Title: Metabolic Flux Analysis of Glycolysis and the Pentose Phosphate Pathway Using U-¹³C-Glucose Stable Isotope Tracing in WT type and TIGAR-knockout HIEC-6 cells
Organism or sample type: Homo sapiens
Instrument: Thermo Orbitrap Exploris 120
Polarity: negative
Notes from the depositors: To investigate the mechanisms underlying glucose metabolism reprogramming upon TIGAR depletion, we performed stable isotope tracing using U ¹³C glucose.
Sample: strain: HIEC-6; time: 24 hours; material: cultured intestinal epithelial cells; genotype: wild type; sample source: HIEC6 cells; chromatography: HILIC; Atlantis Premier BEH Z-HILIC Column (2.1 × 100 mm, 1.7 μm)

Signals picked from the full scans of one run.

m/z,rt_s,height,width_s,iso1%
134.8947,232,6.4e6,2,-
234.9758,232,3.0e6,20,-
163.8403,233,5.0e6,2,-
165.8373,233,5.0e6,1,-
365.9622,233,2.4e7,5,-
367.9592,233,1.7e7,5,8
497.1721,233,1.3e7,5,-
329.9857,233,3.4e6,2,9
568.0844,234,6.7e6,5,20
769.2085,234,5.0e6,4,-
771.2061,234,4.4e6,4,-
128.0353,234,2.9e6,6,-
513.1460,234,1.0e7,4,16
134.8947,234,8.8e6,4,-
203.0866,235,3.1e6,2,-
327.1310,235,2.4e6,3,17
237.0914,235,6.7e8,3,9
475.1901,235,2.7e7,2,15
565.2297,235,1.2e7,2,27
202.0788,235,4.7e6,3,13
238.0912,235,4.2e6,3,-
337.0168,235,9.3e6,3,10
238.0882,235,3.4e6,3,-
203.0866,235,3.3e6,2,-
136.8917,235,2.6e6,5,-
770.2066,236,9.0e6,4,-
447.1758,236,2.6e6,2,16
209.0771,237,4.2e6,2,4
158.9391,237,2.6e6,7,-
498.1759,237,2.3e6,5,14
136.8917,238,3.8e6,2,-
134.8947,238,1.1e7,3,-
163.8403,238,6.9e6,1,-
165.8373,238,6.7e6,2,-
295.0501,238,2.2e6,2,9
116.9286,239,6.7e6,2,-
141.0169,239,6.0e6,1,-
235.9737,239,5.1e6,24,-
319.0946,239,7.3e6,1,11
116.9725,240,7.6e6,3,-
481.9826,240,5.3e6,4,14
118.9695,240,2.4e6,3,-
362.9816,240,6.9e6,4,16
608.9908,240,6.0e6,5,18
690.9939,240,5.8e6,4,25
198.9755,240,3.0e6,3,-
142.0202,240,1.7e7,2,-
280.9786,240,7.3e6,4,8
526.9877,240,6.2e6,4,17
772.9971,240,2.6e6,4,-
202.0788,241,1.4e7,12,16
444.9847,241,5.5e6,4,-
961.5487,241,2.9e6,7,-
141.0169,241,3.7e8,3,-
388.0294,241,3.6e7,15,-
1044.0533,241,2.5e6,6,-
920.0457,241,2.4e6,7,-
97.6723,241,2.3e6,7,-
551.0602,241,2.3e6,13,-
879.0443,241,4.9e7,12,-
798.0449,241,2.0e7,13,-
881.0497,241,3.9e6,12,-
718.0464,241,2.3e6,9,-
715.0383,242,2.2e8,13,-
79.4492,242,1.1e7,4,-
203.0866,242,1.1e7,11,-
962.0506,242,9.6e6,12,31
143.0212,242,3.8e6,17,-
1043.0500,242,8.7e6,8,-
70.4491,242,2.1e6,13,-
305.0231,242,3.3e8,15,-
797.0414,242,8.9e7,13,-
1002.0487,242,6.0e6,8,81
633.0352,242,2.4e8,13,19
961.0471,242,3.4e7,12,-
880.0478,242,1.4e7,12,-
70.3376,242,1.2e7,9,-
88.5607,242,4.4e6,5,-
141.0169,243,3.9e8,3,-
469.0291,243,2.3e8,14,14
389.0304,243,7.3e6,14,-
201.0710,243,5.9e6,10,-
636.0431,243,2.2e6,8,-
387.0260,243,3.1e8,15,-
551.0322,243,2.8e8,14,17
223.0200,243,1.4e8,16,8
716.0417,243,4.5e7,13,28
306.0264,243,2.8e7,15,18
799.0467,243,5.8e6,12,-
79.5607,243,2.1e6,12,-
170.0434,244,5.0e6,1,-
88.0403,244,6.3e6,1,-
1003.0513,244,2.5e6,5,-
124.0074,244,6.6e6,2,-
305.0323,244,2.2e6,9,-
79.4492,244,9.8e6,2,-
744.0649,244,7.6e6,2,21
498.0557,244,7.4e6,2,13
826.0678,244,3.2e6,2,31
662.0618,245,8.9e6,2,21
580.0588,245,8.5e6,2,17
252.0465,245,2.8e6,2,-
908.0703,245,2.3e6,2,31
141.0170,245,3.6e8,1,5
88.0404,245,8.8e6,2,-
170.0435,245,8.5e6,2,-
416.0527,245,7.9e6,2,15
334.0497,245,6.5e6,2,-
305.0126,245,2.3e6,8,-
141.0169,247,3.6e8,3,-
305.0125,247,2.1e6,5,-
118.0510,248,2.3e7,2,6
774.0755,248,6.2e6,3,28
88.5607,248,3.4e6,3,-
446.0632,248,9.0e6,3,14
528.0663,248,8.2e6,4,15
692.0723,248,8.2e6,3,18
610.0693,248,7.3e6,3,23
364.0601,248,6.4e6,4,14
282.0571,248,4.0e6,4,-
200.0540,248,2.0e7,3,10
259.0911,248,4.6e6,2,-
74.0247,248,3.4e6,3,-
856.0784,248,2.5e6,3,-
118.0510,249,2.5e7,2,-
79.4492,249,7.7e6,1,-
141.0170,249,3.3e8,2,-
79.4492,251,6.8e6,5,-
88.5607,251,3.0e6,4,-
142.0202,251,1.5e7,1,-
656.9965,251,3.2e6,17,20
141.0169,252,3.5e8,3,4
574.9935,253,2.2e6,10,-
985.0082,254,3.5e6,16,27
821.0027,254,3.7e6,18,-
738.9995,254,3.5e6,17,-
200.0540,254,4.2e6,1,-
903.0055,255,3.7e6,17,-
141.0140,255,2.1e6,3,-
118.0510,256,4.9e6,5,-
399.9796,256,2.2e6,12,-
141.0169,257,1.6e8,6,-
341.1088,259,3.3e6,3,15
246.0417,262,5.5e6,8,8
164.0387,262,6.0e6,8,6
141.0169,263,7.3e7,3,-
235.9736,265,5.7e6,15,-
234.9758,266,3.3e6,12,7
141.0169,266,5.0e7,3,-
74.0247,267,6.1e6,1,-
74.0247,268,1.4e7,1,3
156.0278,268,3.0e6,2,4
171.0387,268,2.5e6,2,5
74.0247,268,1.7e7,1,2
127.0513,268,4.9e6,1,-
242.0758,269,1.0e7,1,8
118.0510,269,3.8e6,7,6
74.0247,269,1.5e7,1,3
286.1021,269,7.7e6,1,9
154.0622,269,5.0e6,2,-
230.0394,269,3.5e6,2,5
106.9808,270,2.1e6,3,-
145.0619,270,1.5e8,1,-
253.0864,270,1.3e7,3,8
314.1162,270,1.1e7,4,11
227.0650,270,5.3e6,5,9
116.9286,270,4.2e6,1,-
145.0619,271,2.0e8,4,6
313.1130,271,9.3e7,4,-
128.0353,271,1.4e7,2,6
109.0408,271,8.5e6,3,6
481.1640,271,3.5e6,2,18
127.0513,271,5.0e7,3,5
202.0788,271,2.2e6,4,17
230.0394,273,2.9e6,1,6
286.1021,273,2.1e6,2,10
141.0170,274,1.6e7,2,-
158.9391,274,2.3e6,2,-
116.9286,274,1.1e7,1,-
141.0170,275,1.6e7,6,-
116.9286,275,1.3e7,1,-
194.9058,275,6.1e6,2,-
118.0510,276,3.8e6,1,5
234.9758,276,2.9e6,7,-
154.0622,276,6.0e6,3,7
243.0832,276,2.2e6,1,-
158.9391,277,2.7e6,10,-
242.0799,277,3.4e7,3,8
245.0899,277,9.4e6,3,5
316.1167,277,8.3e6,3,12
319.1268,277,2.5e6,3,9
104.0353,278,1.3e7,1,-
131.0462,278,3.7e6,2,6
272.0864,278,4.0e6,3,8
74.0247,278,9.8e6,2,-
104.0353,278,3.2e7,1,5
258.0707,278,3.6e6,3,8
104.0353,279,4.1e7,1,4
74.0247,279,1.4e7,1,3
231.0598,279,4.2e7,3,7
